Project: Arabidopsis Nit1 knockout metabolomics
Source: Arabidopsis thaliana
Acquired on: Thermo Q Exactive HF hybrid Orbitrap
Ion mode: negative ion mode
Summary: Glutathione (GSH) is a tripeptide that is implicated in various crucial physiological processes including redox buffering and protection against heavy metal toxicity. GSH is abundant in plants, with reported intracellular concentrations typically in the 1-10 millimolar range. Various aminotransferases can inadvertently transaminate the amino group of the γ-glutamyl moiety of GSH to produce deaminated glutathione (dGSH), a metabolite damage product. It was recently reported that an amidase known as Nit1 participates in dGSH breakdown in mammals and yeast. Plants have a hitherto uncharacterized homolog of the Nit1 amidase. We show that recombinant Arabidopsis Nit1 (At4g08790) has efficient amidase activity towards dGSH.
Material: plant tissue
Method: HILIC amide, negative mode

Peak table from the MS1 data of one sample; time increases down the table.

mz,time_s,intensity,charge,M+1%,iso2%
336.859,1,8.0e5,-,-,-
126.880,1,2.6e5,-,-,-
172.867,1,2.4e5,-,-,-
170.870,2,3.4e5,-,-,-
91.002,6,1.5e6,-,-,-
119.946,7,3.9e5,-,-,-
146.965,8,8.4e5,-,-,-
100.932,8,7.0e5,-,-,-
91.002,10,1.5e6,-,-,-
119.946,10,4.6e5,-,-,-
100.932,11,7.4e5,-,-,-
91.002,12,1.5e6,-,-,-
119.946,12,4.3e5,-,-,-
115.920,13,2.7e5,-,-,-
116.927,13,3.1e5,-,-,-
160.841,14,1.9e6,-,-,-
91.002,15,1.6e6,-,-,-
162.939,16,3.1e5,-,-,-
119.946,17,5.3e5,-,-,-
128.958,18,2.6e5,-,-,-
102.948,18,2.5e5,-,-,-
146.965,18,1.1e6,-,-,-
160.841,21,1.6e6,-,-,-
128.958,23,2.5e5,-,-,-
116.927,24,4.7e5,-,-,-
146.938,26,5.5e5,-,-,-
146.965,26,1.1e6,-,-,-
116.927,26,6.2e5,-,-,-
119.946,26,5.7e5,-,-,-
100.932,27,2.0e6,-,-,-
132.867,28,4.5e5,-,-,-
146.938,29,5.2e5,-,-,-
128.958,29,3.0e5,-,-,-
101.023,30,2.6e5,-,-,-
146.965,34,1.1e6,-,-,-
255.822,34,1.1e6,-,-,-
257.819,34,1.1e6,-,-,-
115.920,34,8.8e5,-,-,-
144.922,34,8.4e5,-,-,-
259.816,34,3.7e5,-,-,-
162.939,34,3.7e5,-,-,-
128.958,34,2.9e5,-,-,-
135.920,34,2.5e5,-,-,-
146.938,35,4.5e5,-,-,-
100.932,35,2.5e6,-,-,-
116.927,35,8.8e5,-,-,-
119.946,35,5.7e5,-,-,-
146.938,39,3.8e5,-,-,-
119.946,39,5.6e5,-,-,-
116.927,40,8.2e5,-,-,-
146.965,40,1.2e6,-,-,-
160.841,42,9.1e5,-,-,-
119.946,42,6.5e5,-,-,-
162.939,42,4.3e5,-,-,-
146.938,42,4.1e5,-,-,-
100.932,43,2.4e6,-,-,-
146.965,43,1.3e6,-,-,-
237.016,44,2.6e5,-,-,-
165.020,44,5.2e5,1,9,-
141.020,45,2.7e6,1,8,-
118.003,45,2.1e6,1,5,-
146.965,45,1.3e6,-,-,-
116.927,45,8.2e5,-,-,-
239.032,45,3.9e5,-,-,-
128.958,45,3.0e5,-,-,-
169.015,45,2.9e5,-,-,-
90.008,45,1.5e6,-,-,-
161.010,45,1.2e6,1,8,-
160.841,45,8.9e5,-,-,-
92.927,45,3.3e5,-,-,-
114.009,45,2.6e5,-,-,-
109.998,46,1.4e6,-,-,-
155.035,46,3.1e5,-,-,-
116.024,46,2.8e6,1,7,-
119.946,46,6.9e5,-,-,-
135.920,46,3.1e5,-,-,-
222.042,46,2.5e5,1,18,-
81.974,47,7.9e5,-,-,-
144.019,47,4.5e5,1,8,-
121.003,47,3.6e5,-,-,-
305.943,47,3.3e5,-,-,-
87.002,47,3.1e5,-,-,-
123.001,47,3.0e5,-,-,-
100.945,48,3.1e6,-,-,-
117.020,48,6.0e5,1,6,-
183.926,48,3.0e5,-,-,-
248.973,48,2.6e5,-,-,-
489.278,48,8.3e5,1,32,-
118.015,48,4.9e5,-,-,-
148.952,48,2.5e5,-,-,-
132.019,49,2.9e6,1,7,-
83.990,49,5.4e5,-,-,-
91.002,50,1.5e6,-,-,-
160.841,50,7.6e5,-,-,-
195.920,51,1.0e6,-,-,-
146.035,51,3.2e5,-,-,-
98.955,51,7.1e5,-,-,-
168.019,51,3.3e5,-,-,-
317.139,52,3.9e5,1,21,-
93.008,53,1.4e6,-,-,-
165.040,53,9.3e5,1,4,6
239.060,53,9.4e5,-,-,-
313.079,53,7.1e5,-,-,-
94.012,54,3.3e5,-,-,-
146.965,54,9.0e5,-,-,-
128.958,54,2.8e5,-,-,-
160.841,55,7.5e5,-,-,-
275.950,55,3.9e5,-,-,-
65.013,55,7.3e5,-,-,-
233.154,55,3.8e5,1,16,-
227.892,55,3.6e5,-,-,-
109.998,55,3.2e5,-,-,-
261.934,55,2.5e5,-,-,-
84.985,56,4.4e5,-,-,-
65.013,56,3.3e6,1,4,-
458.103,56,5.2e5,1,24,-
115.029,56,4.3e5,-,-,-
147.030,56,4.0e5,-,-,-
119.024,56,3.5e5,1,8,-
116.024,57,2.9e6,1,6,-
118.040,57,2.0e6,1,7,-
144.056,57,1.3e6,1,8,-
105.028,57,9.8e5,-,-,-
142.040,57,9.5e5,1,8,-
156.056,57,5.1e5,1,8,-
89.013,57,4.8e5,-,-,-
188.028,57,4.1e5,-,-,-
140.024,57,4.0e5,-,-,-
117.045,57,3.4e5,-,-,-
203.039,57,3.2e5,-,-,-
128.958,57,2.8e5,-,-,-
105.021,57,2.5e5,-,-,-
164.046,57,3.8e6,1,7,-
91.002,57,1.6e6,-,-,-
239.129,57,1.5e6,1,12,-
239.060,57,1.4e6,-,-,-
226.996,57,4.0e5,1,6,28
223.028,57,3.4e5,-,-,-
134.894,57,2.9e5,-,-,-
153.868,57,2.7e5,-,-,-
107.024,58,2.0e6,1,6,-
160.841,58,9.5e5,-,-,-
132.867,58,6.6e5,-,-,-
112.984,58,5.9e5,-,-,-
353.910,58,3.6e5,-,-,-
101.933,58,2.9e5,-,-,-
151.947,58,2.7e5,-,-,-
100.932,58,2.5e6,-,-,-
417.062,58,6.8e5,-,-,-
132.056,59,1.0e6,1,8,-
169.040,59,6.8e5,-,-,-
250.054,59,4.4e5,1,20,-
83.990,59,2.6e5,-,-,-
105.045,59,2.4e5,-,-,-
187.051,59,1.2e6,1,11,-
118.040,59,1.0e6,-,-,-
108.019,59,5.0e5,-,-,-
157.051,59,4.5e5,1,10,19
321.211,59,4.4e5,-,-,-
236.038,59,3.3e5,-,-,-
131.035,59,2.8e5,-,-,-
163.907,59,2.5e5,-,-,-
152.028,60,3.8e6,-,-,-
120.056,60,1.4e6,1,6,-
113.017,60,1.3e6,-,-,-
116.024,60,1.0e6,-,-,-
88.969,60,5.9e5,-,-,-
159.067,60,4.7e5,-,-,-
185.017,60,3.3e5,-,-,-
134.035,60,1.5e6,1,7,-
239.092,60,7.6e5,1,13,-
148.051,60,5.7e5,1,8,-
267.124,60,4.2e5,1,18,-
307.195,60,3.4e5,1,13,-
161.046,60,3.2e5,-,-,-
82.029,60,3.0e5,-,-,-
123.055,60,3.0e5,-,-,-
211.097,60,2.6e5,-,-,-
299.259,60,2.6e5,-,-,-
65.013,61,9.2e5,-,-,-
195.102,61,8.1e5,-,-,-
151.112,61,7.6e5,1,9,-
337.206,61,4.6e5,-,-,-
204.066,61,3.7e5,-,-,-
284.042,61,3.5e5,-,-,-
111.001,61,2.6e5,-,-,-
598.506,61,2.5e5,1,33,-
146.035,61,2.5e5,-,-,-
293.179,61,2.5e6,1,13,-
106.040,61,2.1e6,1,7,-
120.019,61,5.4e5,-,-,-
131.001,61,3.7e5,-,-,-
181.050,61,3.3e5,-,-,-
114.018,61,2.5e5,-,-,-
335.953,61,2.5e5,-,-,-
210.008,62,3.6e6,1,5,14
109.040,62,3.1e6,1,6,-
100.932,62,2.2e6,-,-,-
197.807,62,1.5e6,-,-,-
195.810,62,1.1e6,-,-,-
199.804,62,7.2e5,-,-,-
138.019,62,7.1e5,-,-,-
270.027,62,5.3e5,-,-,-
98.023,62,5.2e5,-,-,-
279.164,62,4.5e5,-,-,-
80.024,62,3.2e5,-,-,-
122.035,62,2.6e6,1,6,-
309.174,62,1.6e6,1,14,31
253.144,62,3.5e5,-,-,-
69.008,62,3.0e5,-,-,-
183.004,62,2.7e5,-,-,-
208.969,62,2.6e5,-,-,-
84.985,63,2.7e6,-,-,-
92.024,63,1.4e6,1,4,-
272.006,63,9.3e5,-,-,-
145.048,63,5.0e5,-,-,-
243.820,63,3.7e5,-,-,-
218.817,63,2.5e5,-,-,-
220.814,63,2.4e5,-,-,-
145.051,63,3.7e5,-,-,-
199.881,64,3.4e6,-,-,-
178.880,64,2.4e6,1,3,41
121.028,64,1.9e6,1,9,-
138.940,64,9.3e5,-,-,-
158.900,64,5.3e5,1,7,-
285.841,64,4.7e5,-,-,-
200.880,64,4.2e5,-,-,-
154.914,64,3.9e5,-,-,-
201.876,64,2.7e5,-,-,-
227.865,64,2.7e5,-,-,-
160.920,64,2.7e5,-,-,-
155.906,64,2.5e5,-,-,-
142.952,64,3.0e5,-,-,-
162.981,65,4.8e5,-,-,-
293.176,65,2.6e5,-,-,-
307.922,65,2.3e6,1,5,22
264.830,65,1.5e6,1,3,41
206.854,65,8.7e5,-,-,-
353.200,65,7.3e5,-,-,-
241.823,65,5.8e5,-,-,-
268.036,65,3.1e5,-,-,-
208.851,65,3.0e5,-,-,-
97.039,65,2.7e5,-,-,-
183.848,66,5.7e5,-,-,-
243.820,66,4.1e5,-,-,-
185.845,66,3.7e5,-,-,-
220.814,66,3.4e5,-,-,-
218.817,66,3.2e5,-,-,-
255.091,66,2.5e5,-,-,-
339.265,66,3.3e6,1,21,4
107.024,66,2.5e6,1,5,3
299.034,66,1.5e6,1,12,-
278.828,66,3.3e5,-,-,-
402.261,67,1.0e6,1,20,-
375.242,67,6.6e5,1,20,32
155.873,67,3.0e5,-,-,-
128.958,67,3.0e5,-,-,-
100.932,67,2.5e6,-,-,-
387.052,67,1.1e6,1,18,13
160.841,67,9.5e5,-,-,-
162.838,67,8.8e5,-,-,-
116.927,67,7.4e5,-,-,-
231.931,67,7.4e5,-,-,-
144.922,67,7.1e5,-,-,-
115.920,67,6.5e5,-,-,-
98.024,67,6.2e5,1,5,-
226.996,67,3.2e5,-,-,-
133.013,67,2.9e5,-,-,-
213.015,67,2.9e5,-,-,-
164.835,67,2.9e5,-,-,-
255.054,67,2.6e5,-,-,-
101.023,68,1.4e6,1,5,-
267.160,68,1.1e6,1,17,-
255.822,68,1.0e6,-,-,-
257.819,68,9.6e5,-,-,-
120.056,68,8.7e5,1,6,-
290.042,68,7.2e5,-,-,-
182.009,68,3.5e5,-,-,-
101.933,68,3.1e5,-,-,-
259.816,68,3.0e5,-,-,-
134.864,68,2.9e5,-,-,-
199.097,68,2.6e5,-,-,-
106.040,68,1.1e6,1,6,-
397.227,68,6.0e5,-,-,-
112.984,68,5.2e5,-,-,-
92.024,68,4.8e5,-,-,-
187.860,68,4.1e5,-,-,-
189.857,68,2.4e5,-,-,-
89.023,69,3.7e5,-,-,-
205.035,69,2.5e5,-,-,-
197.807,69,1.3e6,1,2,48
195.810,69,1.0e6,-,-,-
115.002,69,6.8e5,1,10,-
146.996,69,5.7e5,-,-,-
119.946,69,4.4e5,-,-,-
174.015,69,2.4e5,-,-,-
277.145,70,1.1e6,1,20,-
162.902,70,6.7e5,-,-,-
145.013,70,6.5e5,-,-,-
100.003,70,5.7e5,-,-,-
164.899,70,4.2e5,-,-,-
135.920,70,2.5e5,-,-,-
200.019,70,3.8e6,1,8,1
72.992,70,3.5e6,1,2,-
99.008,70,1.8e6,-,-,-
185.081,70,7.3e5,1,9,-
347.026,70,6.7e5,-,-,-
154.998,70,6.0e5,-,-,-
259.003,70,3.8e5,-,-,-
149.968,70,3.4e5,-,-,-
138.019,71,1.9e6,1,6,-
132.867,71,4.3e5,-,-,-
122.024,71,3.4e6,1,6,-
121.028,71,4.3e5,-,-,-
129.055,71,3.8e5,-,-,-
127.002,71,3.3e5,-,-,-
208.969,72,2.5e6,1,8,9
108.019,72,2.1e6,-,-,-
186.040,72,6.0e5,-,-,-
419.067,72,4.5e5,-,-,-
255.822,72,7.5e5,-,-,-
257.819,72,7.4e5,-,-,-
115.920,72,5.6e5,-,-,-
107.024,72,5.3e5,1,5,-
187.860,72,4.7e5,-,-,-
189.857,72,3.3e5,-,-,-
173.117,72,3.1e5,-,-,-
239.129,72,2.8e5,-,-,-
153.091,72,2.5e5,-,-,-
254.031,73,4.3e5,1,13,-
151.039,73,3.3e5,-,-,-
334.093,73,3.5e5,-,-,-
436.649,73,3.0e6,-,-,-
276.799,73,2.7e6,-,-,-
226.830,73,2.5e6,-,-,-
462.006,73,2.2e6,1,16,-
380.714,73,1.9e6,-,-,-
381.943,73,1.7e6,1,13,-
327.932,73,1.5e6,1,9,-
327.907,73,1.3e6,-,-,-
292.773,73,1.0e6,-,-,-
563.554,73,9.8e5,-,-,-
471.618,73,6.4e5,-,-,-
253.810,73,3.5e5,-,-,-
313.839,73,2.7e5,-,-,-
255.833,73,2.6e5,-,-,-
254.916,74,2.0e6,-,-,-
316.739,74,1.9e6,-,-,-
100.933,74,1.5e6,-,-,-
344.713,74,1.2e6,-,-,-
318.737,74,9.6e5,-,-,-
245.804,74,4.8e5,-,-,-
379.682,74,3.6e5,-,-,-
346.710,74,3.5e5,-,-,-
318.932,74,3.1e5,-,-,-
213.963,74,1.5e6,-,-,-
198.004,74,7.1e5,-,-,-
196.976,74,3.8e5,-,-,-
347.758,74,3.0e5,-,-,-
381.679,74,2.6e5,-,-,-
91.003,75,1.6e6,-,-,-
293.070,75,9.9e5,-,-,-
171.065,75,6.9e5,-,-,-
167.037,75,5.8e5,-,-,-
252.778,75,5.5e5,-,-,-
257.819,75,4.6e5,-,-,-
315.029,75,3.1e6,1,12,5
101.023,75,2.9e6,1,4,-
240.996,75,1.3e6,-,-,-
169.958,75,3.8e5,-,-,-
297.153,76,4.1e6,1,18,5
177.040,76,6.5e5,-,-,-
314.013,76,4.6e5,-,-,-
251.096,76,3.7e5,-,-,-
215.019,76,2.0e6,1,10,-
261.025,76,9.7e5,1,9,-
241.995,76,8.4e5,-,-,-
187.024,76,5.2e5,-,-,-
96.008,76,3.4e5,-,-,-
91.002,77,1.7e6,-,-,-
195.810,77,1.6e6,1,2,-
185.035,77,1.4e6,1,13,-
495.076,77,1.4e6,-,-,-
199.804,77,9.4e5,-,-,-
160.841,77,6.6e5,-,-,-
508.995,77,6.5e5,-,-,-
99.007,77,5.8e5,-,-,-
127.039,77,5.3e5,-,-,-
134.894,77,5.1e5,-,-,-
291.091,77,4.9e5,-,-,-
115.039,77,4.4e5,-,-,-
289.020,77,4.2e5,1,9,-
224.803,77,3.7e5,-,-,-
155.865,77,2.9e5,-,-,-
417.060,77,3.2e6,1,19,33
381.083,77,2.8e6,1,18,-
197.807,77,1.9e6,-,-,-
300.922,77,1.5e6,-,-,-
444.079,77,1.2e6,1,15,-
111.008,77,8.5e5,-,-,-
